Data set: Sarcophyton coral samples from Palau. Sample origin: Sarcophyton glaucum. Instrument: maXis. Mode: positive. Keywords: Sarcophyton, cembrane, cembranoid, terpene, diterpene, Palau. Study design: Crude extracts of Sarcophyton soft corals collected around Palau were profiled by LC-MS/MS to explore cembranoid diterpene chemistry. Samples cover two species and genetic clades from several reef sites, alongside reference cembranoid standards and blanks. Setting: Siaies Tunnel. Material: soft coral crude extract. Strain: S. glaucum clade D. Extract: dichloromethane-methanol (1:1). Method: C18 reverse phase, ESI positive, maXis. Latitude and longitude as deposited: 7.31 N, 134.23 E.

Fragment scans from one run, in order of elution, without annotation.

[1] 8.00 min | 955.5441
307.215 <1>; 639.405 <1>; 653.315 <7>; 654.318 <2>; 655.322 <1>; 679.335 <1>; 705.346 <2>; 706.355 <1>; 793.491 <1>; 794.496 <1>; 955.545 <100>

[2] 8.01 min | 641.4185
81.034 <3>; 95.050 <3>; 109.071 <2>; 119.056 <4>; 121.071 <3>; 133.074 <2>; 135.090 <2>; 159.093 <3>; 205.100 <2>; 239.126 <2>; 256.248 <3>; 262.242 <11>; 264.253 <26>; 280.250 <7>; 324.195 <16>; 325.201 <17>; 326.205 <4>; 338.175 <36>; 339.181 <15>; 340.181 <3>; 341.202 <3>; 353.198 <5>; 355.182 <6>; 356.185 <3>; 357.197 <4>; 500.479 <21>; 501.476 <2>; 502.493 <24>; 503.496 <4>; 518.491 <22>; 519.496 <5>; 520.507 <30>; 521.510 <5>; 639.336 <4>; 639.404 <34>; 641.421 <100>

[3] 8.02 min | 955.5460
307.215 <1>; 405.128 <1>; 491.258 <1>; 653.315 <9>; 654.319 <3>; 655.316 <1>; 705.345 <3>; 706.352 <1>; 793.494 <1>; 794.492 <1>; 955.545 <100>

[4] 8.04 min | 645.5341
105.040 <4>; 107.054 <4>; 109.072 <5>; 121.072 <4>; 135.089 <5>; 163.122 <4>; 247.228 <5>; 256.249 <7>; 262.237 <28>; 264.254 <80>; 265.257 <15>; 280.248 <39>; 281.255 <8>; 326.207 <4>; 327.218 <7>; 339.181 <6>; 341.199 <6>; 342.206 <4>; 343.185 <4>; 355.180 <10>; 356.182 <5>; 357.195 <5>; 500.476 <30>; 501.485 <14>; 502.496 <87>; 503.500 <42>; 504.497 <6>; 518.489 <32>; 519.494 <12>; 520.505 <100>; 521.510 <34>; 522.521 <66>; 523.521 <20>; 627.533 <5>; 642.423 <49>; 643.428 <49>

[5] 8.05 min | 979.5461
184.050 <1>; 405.129 <1>; 451.248 <1>; 515.260 <1>; 677.314 <7>; 678.315 <2>; 679.317 <1>; 705.348 <5>; 706.351 <2>; 817.495 <2>; 818.493 <1>; 977.580 <1>; 979.546 <100>

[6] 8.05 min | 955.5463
95.051 <3>; 121.071 <4>; 129.024 <6>; 131.058 <5>; 133.077 <3>; 149.108 <3>; 161.110 <5>; 163.037 <5>; 171.093 <4>; 173.077 <4>; 184.050 <3>; 203.087 <3>; 243.131 <3>; 251.115 <3>; 257.173 <4>; 285.208 <6>; 313.259 <3>; 324.194 <3>; 331.216 <10>; 359.252 <7>; 390.024 <7>; 403.256 <3>; 542.353 <3>; 560.367 <4>; 561.366 <3>; 622.015 <3>; 633.450 <3>; 653.320 <12>; 705.355 <4>; 731.515 <5>; 777.503 <5>; 938.633 <7>; 952.647 <3>; 953.524 <4>; 953.567 <4>; 955.545 <100>

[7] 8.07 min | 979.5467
145.083 <1>; 184.052 <2>; 303.276 <1>; 339.179 <1>; 341.199 <1>; 343.221 <1>; 345.231 <1>; 357.207 <1>; 358.200 <1>; 371.179 <1>; 372.904 <1>; 403.250 <1>; 405.131 <1>; 515.264 <1>; 543.283 <1>; 659.430 <1>; 667.604 <1>; 677.318 <8>; 678.312 <4>; 679.325 <1>; 705.347 <7>; 706.358 <2>; 708.356 <1>; 718.625 <1>; 817.491 <2>; 818.499 <1>; 959.460 <1>; 977.560 <2>; 979.549 <100>

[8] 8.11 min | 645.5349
81.032 <4>; 93.036 <4>; 109.070 <5>; 135.089 <6>; 145.073 <5>; 247.224 <4>; 256.248 <5>; 262.238 <28>; 263.241 <6>; 264.253 <82>; 265.258 <15>; 280.250 <31>; 281.249 <6>; 282.263 <6>; 325.204 <4>; 326.215 <4>; 327.217 <6>; 339.179 <6>; 341.192 <10>; 343.212 <4>; 357.196 <7>; 359.206 <4>; 500.480 <37>; 501.478 <13>; 502.495 <100>; 503.497 <40>; 504.512 <8>; 518.492 <31>; 519.494 <9>; 520.505 <90>; 521.508 <47>; 522.520 <52>; 523.526 <15>; 625.505 <4>; 642.423 <30>; 643.431 <37>

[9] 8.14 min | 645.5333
79.017 <5>; 83.049 <4>; 149.105 <3>; 256.249 <9>; 262.237 <22>; 263.241 <5>; 264.253 <77>; 265.255 <19>; 280.250 <51>; 281.252 <8>; 282.264 <6>; 325.203 <8>; 326.206 <7>; 327.214 <7>; 328.225 <4>; 339.180 <4>; 341.203 <9>; 343.212 <6>; 357.192 <6>; 372.256 <4>; 375.209 <6>; 500.479 <41>; 501.478 <17>; 502.495 <92>; 503.498 <40>; 504.504 <8>; 518.491 <39>; 519.492 <11>; 520.506 <100>; 521.509 <38>; 522.522 <71>; 523.525 <15>; 627.513 <5>; 642.425 <25>; 643.236 <4>; 643.432 <31>

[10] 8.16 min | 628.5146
83.050 <1>; 84.994 <13>; 95.053 <2>; 109.071 <2>; 123.087 <2>; 144.076 <7>; 145.024 <10>; 145.080 <2>; 149.106 <2>; 151.122 <11>; 169.135 <5>; 173.110 <1>; 184.099 <2>; 204.101 <5>; 239.221 <4>; 257.227 <2>; 264.255 <2>; 295.174 <2>; 323.183 <1>; 325.202 <2>; 326.206 <2>; 339.190 <2>; 355.177 <2>; 372.271 <1>; 482.218 <1>; 511.234 <8>; 512.243 <2>; 529.187 <1>; 556.236 <3>; 557.238 <1>; 615.246 <2>; 625.033 <4>; 625.421 <14>; 626.423 <7>; 626.534 <2>; 628.514 <100>

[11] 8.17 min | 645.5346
95.052 <8>; 163.050 <6>; 165.069 <9>; 256.248 <6>; 262.239 <27>; 264.253 <77>; 265.257 <13>; 273.172 <6>; 280.251 <45>; 301.167 <7>; 325.201 <11>; 327.214 <8>; 333.195 <22>; 341.195 <9>; 357.196 <6>; 477.262 <8>; 500.482 <39>; 501.483 <12>; 502.494 <90>; 503.498 <34>; 518.490 <45>; 519.493 <15>; 520.506 <100>; 521.509 <46>; 522.522 <71>; 523.523 <18>; 524.534 <5>; 593.192 <7>; 625.223 <24>; 626.224 <9>; 627.227 <7>; 628.227 <6>; 628.531 <5>; 642.422 <41>; 643.229 <26>; 643.429 <58>

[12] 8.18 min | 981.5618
184.052 <1>; 333.238 <1>; 347.088 <1>; 679.331 <8>; 680.336 <4>; 705.350 <3>; 706.352 <1>; 819.507 <1>; 977.579 <1>; 979.590 <1>; 981.561 <100>

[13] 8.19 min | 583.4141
105.037 <48>; 107.054 <57>; 119.056 <70>; 121.072 <55>; 133.073 <64>; 135.090 <44>; 143.057 <67>; 145.074 <65>; 147.089 <74>; 157.077 <72>; 159.094 <68>; 161.109 <40>; 163.086 <40>; 170.082 <35>; 171.093 <100>; 173.106 <36>; 175.125 <35>; 183.095 <53>; 184.100 <38>; 185.112 <52>; 194.090 <34>; 195.095 <60>; 197.110 <57>; 207.097 <51>; 209.114 <61>; 211.128 <60>; 217.141 <38>; 225.143 <51>; 237.146 <41>; 248.138 <40>; 283.192 <43>; 305.201 <47>; 333.232 <35>; 558.014 <56>; 581.414 <65>; 583.416 <42>

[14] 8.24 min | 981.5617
211.130 <1>; 226.930 <1>; 231.057 <1>; 241.176 <1>; 337.144 <1>; 347.084 <1>; 365.095 <1>; 433.314 <1>; 505.253 <1>; 517.271 <1>; 582.314 <1>; 639.406 <1>; 641.416 <1>; 665.419 <1>; 679.327 <5>; 680.340 <4>; 681.337 <1>; 705.353 <2>; 706.344 <1>; 790.570 <1>; 819.520 <2>; 820.494 <1>; 948.596 <1>; 978.657 <1>; 979.586 <1>; 979.806 <1>; 981.561 <100>

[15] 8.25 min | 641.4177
97.067 <2>; 121.072 <4>; 133.074 <2>; 135.094 <2>; 159.098 <2>; 171.092 <3>; 187.129 <2>; 197.111 <3>; 215.122 <2>; 221.133 <3>; 262.238 <11>; 263.246 <2>; 264.254 <16>; 280.251 <7>; 325.202 <5>; 326.206 <4>; 327.214 <3>; 338.180 <7>; 339.181 <5>; 341.194 <4>; 352.225 <2>; 355.178 <6>; 356.177 <2>; 357.194 <8>; 500.476 <17>; 501.484 <6>; 502.494 <23>; 503.497 <3>; 518.492 <19>; 519.491 <5>; 520.505 <28>; 521.514 <3>; 627.521 <3>; 639.194 <2>; 639.401 <14>; 641.418 <100>

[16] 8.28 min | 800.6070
95.051 <1>; 104.076 <16>; 109.068 <1>; 132.074 <7>; 145.076 <1>; 159.094 <1>; 161.108 <2>; 175.087 <1>; 178.085 <1>; 184.052 <53>; 185.053 <4>; 290.230 <1>; 301.204 <1>; 307.217 <4>; 311.225 <2>; 313.256 <1>; 341.200 <1>; 346.262 <1>; 357.192 <1>; 359.157 <1>; 361.264 <2>; 385.265 <3>; 416.317 <1>; 472.353 <1>; 544.352 <2>; 580.339 <1>; 679.430 <1>; 738.545 <1>; 739.548 <1>; 797.512 <1>; 797.551 <1>; 797.637 <3>; 798.500 <1>; 798.551 <1>; 798.636 <2>; 800.608 <100>

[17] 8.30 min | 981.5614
122.027 <1>; 128.926 <1>; 184.053 <1>; 247.122 <1>; 301.209 <1>; 307.290 <1>; 325.204 <1>; 334.206 <1>; 339.183 <1>; 345.239 <1>; 355.182 <1>; 359.206 <1>; 361.219 <1>; 365.101 <1>; 371.213 <1>; 405.124 <1>; 451.255 <1>; 462.195 <1>; 505.256 <1>; 553.351 <1>; 563.184 <1>; 653.316 <4>; 654.260 <1>; 654.315 <3>; 679.344 <1>; 709.255 <1>; 731.364 <6>; 732.372 <3>; 819.497 <1>; 820.509 <1>; 936.514 <1>; 977.698 <1>; 978.626 <1>; 979.519 <1>; 979.622 <1>; 981.562 <100>

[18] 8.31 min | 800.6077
86.061 <1>; 104.075 <18>; 105.078 <1>; 107.056 <1>; 109.070 <1>; 124.973 <2>; 131.057 <1>; 132.074 <5>; 133.078 <2>; 135.091 <2>; 143.060 <1>; 146.958 <1>; 147.093 <1>; 159.094 <1>; 171.094 <1>; 178.082 <1>; 184.051 <45>; 185.056 <4>; 186.055 <1>; 191.982 <2>; 211.132 <1>; 215.158 <1>; 307.212 <4>; 308.217 <1>; 309.229 <1>; 311.219 <1>; 361.262 <2>; 362.259 <1>; 385.260 <2>; 386.274 <1>; 738.553 <2>; 797.541 <2>; 797.631 <2>; 798.537 <2>; 798.607 <3>; 800.607 <100>

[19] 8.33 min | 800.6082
86.062 <1>; 104.076 <15>; 124.973 <1>; 132.074 <8>; 133.075 <1>; 145.076 <1>; 146.956 <1>; 173.057 <1>; 178.087 <2>; 184.051 <52>; 184.871 <1>; 185.055 <4>; 199.095 <1>; 199.126 <1>; 215.127 <1>; 215.161 <1>; 299.188 <1>; 328.224 <1>; 359.246 <1>; 361.268 <1>; 362.273 <1>; 384.250 <1>; 472.353 <1>; 485.335 <1>; 491.395 <1>; 544.375 <1>; 545.361 <1>; 613.549 <1>; 615.414 <1>; 738.541 <1>; 743.501 <1>; 779.528 <1>; 797.552 <2>; 797.623 <3>; 798.575 <4>; 800.607 <100>

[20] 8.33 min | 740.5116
85.069 <1>; 86.061 <2>; 93.034 <1>; 95.054 <1>; 104.077 <1>; 109.071 <2>; 132.076 <1>; 133.075 <1>; 135.089 <2>; 141.136 <3>; 146.957 <3>; 165.067 <1>; 184.051 <100>; 185.054 <3>; 185.114 <1>; 186.054 <2>; 203.123 <1>; 313.264 <2>; 331.212 <1>; 355.178 <2>; 381.330 <1>; 389.260 <2>; 425.297 <2>; 437.395 <1>; 491.258 <7>; 492.269 <2>; 509.485 <1>; 542.452 <2>; 555.497 <39>; 556.502 <15>; 557.496 <3>; 681.490 <7>; 682.490 <2>; 720.564 <2>; 737.500 <3>; 738.561 <5>

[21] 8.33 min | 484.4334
74.023 <2>; 84.993 <39>; 85.067 <2>; 85.998 <6>; 95.053 <3>; 109.071 <2>; 123.087 <3>; 144.076 <8>; 147.088 <2>; 175.120 <2>; 179.124 <2>; 184.047 <2>; 184.866 <2>; 185.110 <2>; 257.282 <2>; 305.309 <2>; 324.330 <2>; 325.195 <2>; 425.351 <11>; 426.359 <4>; 441.266 <2>; 442.278 <2>; 481.363 <2>; 484.432 <100>

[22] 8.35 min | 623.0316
289.931 <5>; 331.943 <7>; 351.950 <5>; 393.963 <16>; 413.970 <11>; 415.965 <10>; 455.982 <13>; 475.989 <15>; 477.985 <31>; 540.004 <80>; 541.006 <9>; 558.015 <25>; 623.032 <100>

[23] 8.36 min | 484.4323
84.994 <44>; 85.997 <2>; 109.067 <3>; 133.074 <2>; 144.075 <11>; 145.080 <2>; 149.113 <2>; 184.052 <4>; 242.830 <2>; 283.248 <2>; 323.318 <3>; 425.358 <13>; 426.364 <6>; 442.277 <3>; 481.542 <2>; 482.361 <4>; 482.551 <2>; 484.432 <100>

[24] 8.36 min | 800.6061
95.054 <1>; 104.075 <21>; 105.077 <1>; 121.071 <1>; 124.971 <1>; 132.074 <7>; 165.063 <1>; 178.084 <1>; 184.052 <52>; 185.057 <5>; 189.107 <1>; 191.984 <1>; 307.212 <1>; 307.286 <1>; 325.202 <1>; 361.264 <1>; 362.274 <1>; 369.192 <1>; 472.357 <1>; 510.384 <1>; 544.367 <1>; 637.404 <1>; 737.555 <1>; 738.550 <1>; 739.553 <1>; 740.557 <1>; 741.459 <1>; 783.594 <1>; 784.539 <1>; 797.506 <1>; 797.548 <2>; 797.626 <4>; 798.513 <1>; 798.578 <7>; 798.634 <3>; 800.606 <100>

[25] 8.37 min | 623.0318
289.931 <6>; 331.942 <11>; 351.951 <7>; 373.955 <5>; 393.963 <18>; 395.959 <5>; 413.969 <11>; 415.966 <10>; 455.982 <16>; 457.978 <4>; 475.988 <20>; 477.986 <33>; 540.004 <82>; 541.007 <9>; 558.015 <27>; 623.032 <100>

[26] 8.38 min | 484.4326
82.039 <2>; 84.994 <57>; 85.999 <3>; 95.054 <3>; 121.072 <2>; 144.076 <11>; 146.077 <2>; 184.052 <5>; 184.866 <2>; 323.324 <2>; 425.355 <14>; 426.359 <3>; 481.553 <4>; 484.432 <100>

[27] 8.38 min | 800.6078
86.061 <1>; 98.949 <1>; 104.076 <19>; 105.078 <1>; 132.074 <7>; 133.075 <1>; 146.953 <1>; 161.107 <1>; 173.111 <1>; 178.084 <2>; 184.052 <53>; 185.053 <3>; 191.981 <1>; 325.213 <1>; 349.184 <1>; 355.181 <1>; 356.217 <1>; 361.277 <2>; 373.232 <1>; 463.263 <1>; 472.352 <1>; 592.572 <1>; 613.547 <1>; 615.568 <1>; 738.492 <1>; 738.552 <2>; 740.550 <1>; 741.460 <1>; 781.567 <1>; 796.620 <1>; 797.460 <1>; 797.526 <1>; 797.626 <4>; 798.587 <3>; 798.630 <3>; 800.607 <100>

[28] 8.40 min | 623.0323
269.921 <4>; 287.934 <4>; 289.929 <5>; 290.914 <4>; 311.936 <4>; 331.944 <11>; 333.940 <3>; 351.951 <8>; 353.945 <4>; 373.955 <4>; 393.964 <21>; 413.970 <12>; 415.967 <12>; 455.983 <16>; 457.979 <5>; 475.989 <20>; 477.985 <34>; 478.984 <4>; 540.004 <86>; 541.008 <10>; 558.015 <29>; 559.017 <4>; 623.032 <100>

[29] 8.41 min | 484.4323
71.047 <4>; 84.994 <61>; 95.056 <3>; 107.056 <4>; 123.087 <5>; 137.106 <3>; 144.076 <9>; 145.076 <3>; 185.115 <3>; 224.181 <3>; 235.185 <3>; 270.230 <3>; 317.238 <3>; 326.211 <3>; 400.224 <3>; 425.355 <7>; 426.359 <4>; 441.263 <3>; 481.348 <3>; 484.433 <100>

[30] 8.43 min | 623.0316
269.924 <4>; 289.929 <6>; 331.944 <11>; 351.950 <7>; 353.947 <4>; 373.956 <4>; 393.963 <19>; 395.960 <4>; 413.970 <12>; 415.966 <13>; 455.983 <16>; 457.977 <5>; 475.989 <20>; 477.985 <32>; 478.985 <4>; 540.004 <88>; 541.007 <11>; 558.015 <27>; 623.032 <100>

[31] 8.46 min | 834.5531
85.065 <11>; 99.084 <12>; 104.077 <9>; 113.100 <4>; 127.120 <8>; 132.074 <6>; 137.032 <6>; 141.138 <7>; 155.153 <5>; 169.174 <7>; 183.190 <6>; 184.050 <18>; 197.203 <8>; 253.273 <14>; 254.276 <4>; 277.201 <8>; 305.199 <63>; 306.207 <11>; 309.304 <11>; 379.235 <4>; 392.230 <23>; 407.290 <6>; 425.296 <5>; 631.530 <100>; 632.533 <59>; 633.534 <11>; 649.538 <29>; 650.546 <16>; 651.541 <6>; 652.544 <4>; 775.530 <11>; 816.546 <8>; 831.547 <4>; 831.592 <6>; 832.596 <51>; 834.550 <8>

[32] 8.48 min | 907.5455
184.051 <1>; 207.980 <1>; 313.263 <1>; 497.305 <1>; 651.298 <2>; 652.297 <1>; 659.362 <8>; 660.364 <2>; 661.369 <1>; 745.492 <1>; 746.489 <1>; 851.553 <1>; 907.544 <100>

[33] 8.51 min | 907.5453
104.074 <3>; 184.052 <2>; 239.165 <1>; 283.002 <1>; 313.263 <2>; 325.206 <1>; 339.183 <1>; 361.264 <1>; 390.026 <1>; 405.125 <1>; 473.299 <1>; 474.310 <1>; 497.308 <1>; 538.510 <1>; 651.295 <3>; 652.307 <2>; 659.366 <8>; 660.370 <3>; 661.366 <1>; 681.492 <1>; 683.529 <1>; 745.489 <2>; 746.489 <1>; 767.476 <1>; 768.474 <2>; 851.560 <1>; 852.494 <1>; 852.578 <1>; 887.561 <1>; 904.611 <1>; 904.745 <1>; 904.817 <1>; 905.558 <1>; 905.593 <1>; 905.705 <1>; 907.545 <100>

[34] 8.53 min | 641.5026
81.034 <5>; 95.053 <8>; 109.069 <7>; 117.040 <4>; 123.088 <7>; 243.194 <8>; 260.221 <40>; 261.227 <8>; 262.238 <21>; 263.241 <5>; 264.253 <18>; 280.252 <15>; 281.255 <5>; 324.193 <5>; 325.200 <12>; 332.279 <6>; 334.300 <21>; 335.308 <5>; 338.175 <45>; 339.181 <19>; 341.198 <7>; 357.192 <7>; 498.464 <76>; 499.466 <29>; 500.479 <22>; 501.487 <7>; 502.498 <20>; 503.496 <6>; 516.474 <100>; 517.478 <40>; 518.489 <33>; 519.492 <5>; 520.507 <23>; 521.514 <5>; 621.413 <7>; 639.405 <21>

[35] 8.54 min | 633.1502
105.038 <6>; 119.058 <3>; 131.058 <5>; 133.073 <3>; 147.092 <6>; 157.074 <3>; 161.072 <4>; 163.052 <3>; 175.089 <3>; 177.067 <6>; 189.068 <3>; 189.104 <3>; 209.118 <3>; 223.043 <4>; 223.130 <3>; 262.239 <4>; 263.243 <3>; 285.172 <3>; 301.047 <5>; 313.168 <4>; 315.184 <6>; 321.173 <18>; 322.178 <5>; 325.196 <3>; 331.177 <5>; 337.168 <4>; 355.058 <3>; 356.064 <4>; 357.058 <5>; 465.326 <6>; 487.459 <4>; 505.482 <4>; 630.392 <3>; 630.464 <5>; 631.441 <5>; 633.149 <100>

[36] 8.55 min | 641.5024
95.053 <12>; 109.069 <7>; 121.071 <7>; 123.089 <5>; 157.073 <4>; 159.095 <4>; 165.139 <6>; 243.197 <4>; 256.247 <4>; 260.223 <32>; 261.230 <5>; 262.239 <27>; 264.254 <22>; 280.249 <14>; 325.203 <7>; 334.299 <19>; 338.173 <9>; 339.184 <8>; 341.198 <8>; 355.177 <6>; 357.196 <10>; 371.172 <6>; 498.463 <71>; 499.466 <32>; 500.478 <28>; 501.480 <7>; 502.496 <25>; 503.500 <7>; 516.475 <100>; 517.479 <27>; 518.490 <36>; 520.503 <20>; 623.486 <6>; 638.509 <6>; 639.400 <15>; 639.499 <4>

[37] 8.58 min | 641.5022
95.053 <8>; 109.070 <15>; 121.073 <15>; 243.191 <10>; 256.249 <7>; 260.221 <37>; 261.227 <8>; 262.240 <25>; 263.242 <11>; 264.253 <36>; 265.259 <6>; 280.247 <29>; 316.184 <7>; 325.201 <25>; 327.220 <6>; 334.300 <24>; 338.327 <10>; 339.182 <8>; 341.199 <8>; 355.177 <18>; 357.192 <8>; 389.187 <7>; 498.464 <82>; 499.464 <34>; 500.477 <44>; 501.493 <7>; 502.493 <45>; 503.497 <6>; 516.475 <100>; 517.477 <29>; 518.488 <57>; 519.488 <10>; 520.505 <61>; 521.515 <10>; 638.507 <13>; 639.405 <15>

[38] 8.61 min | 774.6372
86.061 <1>; 104.075 <7>; 124.971 <1>; 132.074 <2>; 163.985 <2>; 184.051 <100>; 185.055 <7>; 186.056 <2>; 207.977 <2>; 633.527 <1>; 731.495 <3>; 733.519 <1>; 772.556 <1>; 772.633 <2>

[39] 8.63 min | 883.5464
85.065 <1>; 104.075 <4>; 184.050 <11>; 184.867 <2>; 207.977 <2>; 280.255 <1>; 285.230 <2>; 309.222 <1>; 321.303 <5>; 322.304 <3>; 359.287 <3>; 368.044 <1>; 433.327 <4>; 445.275 <1>; 482.353 <2>; 500.477 <2>; 502.496 <1>; 510.387 <3>; 513.297 <3>; 518.483 <2>; 519.489 <1>; 520.503 <1>; 631.331 <8>; 632.331 <3>; 655.331 <4>; 656.327 <2>; 685.623 <1>; 697.538 <1>; 701.610 <7>; 702.601 <2>; 823.527 <2>; 824.512 <1>; 870.646 <2>; 881.466 <1>; 881.600 <2>; 883.543 <100>

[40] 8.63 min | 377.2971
95.050 <4>; 109.071 <8>; 123.052 <33>; 124.054 <4>; 135.053 <7>; 135.091 <5>; 151.048 <5>; 155.060 <4>; 157.074 <4>; 158.083 <6>; 161.108 <4>; 179.120 <100>; 180.123 <7>; 183.097 <6>; 185.108 <4>; 195.084 <5>; 196.071 <4>; 303.214 <7>; 321.230 <14>; 375.211 <4>; 377.295 <54>
